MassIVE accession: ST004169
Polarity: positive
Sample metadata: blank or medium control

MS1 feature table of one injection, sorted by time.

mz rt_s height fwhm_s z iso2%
83.061 477 2.7e6 20 - -
139.018 477 2.2e5 128 - -
113.108 479 7.6e5 14 1 -
88.051 479 2.5e5 22 - -
141.113 479 2.0e5 24 - -
88.113 483 5.6e5 24 1 -
83.061 487 2.5e6 14 - -
119.090 489 1.8e5 10 - -
82.053 491 2.2e5 247 - -
74.097 493 4.1e5 58 - -
151.096 493 1.4e5 351 - -
104.071 495 2.8e5 12 - -
89.035 495 2.6e5 16 - -
122.081 495 1.5e5 22 - -
95.061 497 5.2e5 16 - -
83.061 499 2.8e6 26 - -
114.092 499 5.3e5 28 - -
88.051 499 2.4e5 60 - -
141.113 499 2.1e5 20 - -
88.076 501 6.3e5 10 - -
122.097 501 3.4e5 50 - -
95.061 503 5.3e5 28 - -
97.040 503 3.7e5 117 - -
102.128 503 1.4e5 24 - -
141.113 505 1.9e5 16 - -
112.087 507 4.5e5 10 - -
88.076 521 6.4e5 20 - -
74.097 521 4.8e5 36 - -
112.087 521 4.5e5 12 - -
88.113 521 2.2e5 22 - -
95.061 533 4.9e5 22 - -
112.087 533 4.1e5 14 - -
104.071 533 2.2e5 14 - -
130.159 533 1.9e5 46 - -
122.081 533 1.4e5 105 - -
141.113 535 2.0e5 20 - -
123.040 535 1.7e5 182 1 -
141.113 541 2.0e5 8 - -
117.066 541 1.8e5 44 - -
114.092 543 5.5e5 60 - -
89.035 543 2.5e5 50 - -
88.113 543 2.0e5 58 - -
144.982 543 1.8e5 299 - -
88.076 545 6.6e5 55 - -
112.087 545 4.6e5 20 - -
104.071 545 2.3e5 26 - -
141.113 553 2.1e5 12 - -
95.061 561 4.6e5 14 - -
83.061 563 2.3e6 18 - -
89.035 567 2.1e5 22 - -
95.061 569 4.5e5 10 - -
83.061 571 2.3e6 8 - -
141.113 571 2.1e5 32 - -
83.061 577 2.2e6 16 - -
95.061 577 4.5e5 59 - -
122.097 577 3.4e5 10 - -
139.018 577 2.6e5 108 - -
130.159 579 1.8e5 16 - -
89.035 585 1.9e5 36 - -
88.076 591 6.4e5 51 - -
104.071 591 1.9e5 22 - -
88.051 591 1.9e5 16 - -
117.066 591 1.8e5 20 - -
112.087 593 4.1e5 16 - -
141.113 593 2.0e5 8 - -
83.061 595 2.1e6 8 - -
122.097 597 3.8e5 26 - -
124.087 597 2.1e5 20 - -
88.051 597 1.9e5 10 - -
123.040 597 1.9e5 10 1 -
83.061 599 2.3e6 22 - -
112.087 604 3.8e5 8 - -
117.066 604 1.8e5 33 - -
88.113 606 1.8e5 12 - -
123.040 610 1.8e5 16 - -
104.071 611 1.9e5 28 - -
88.051 613 1.7e5 14 - -
83.061 617 1.9e6 12 - -
114.092 617 5.7e5 75 - -
113.108 617 2.1e5 8 - -
141.113 617 2.1e5 24 - -
130.159 619 1.7e5 12 - -
112.087 622 3.9e5 18 - -
89.035 624 1.9e5 10 - -
113.108 626 2.4e5 247 - -
141.113 626 1.8e5 10 - -
101.071 626 1.3e5 24 - -
127.061 626 1.3e5 12 - -
112.087 628 4.0e5 16 - -
89.035 634 2.0e5 22 - -
117.066 636 1.7e5 10 - -
124.087 640 2.1e5 34 - -
118.086 644 3.3e6 110 - -
112.087 644 4.5e5 25 - -
104.071 644 1.8e5 20 - -
88.051 644 1.8e5 30 - -
88.076 646 6.7e5 10 - -
101.071 646 1.4e5 34 - -
83.061 650 2.3e6 24 - -
141.113 650 2.2e5 20 - -
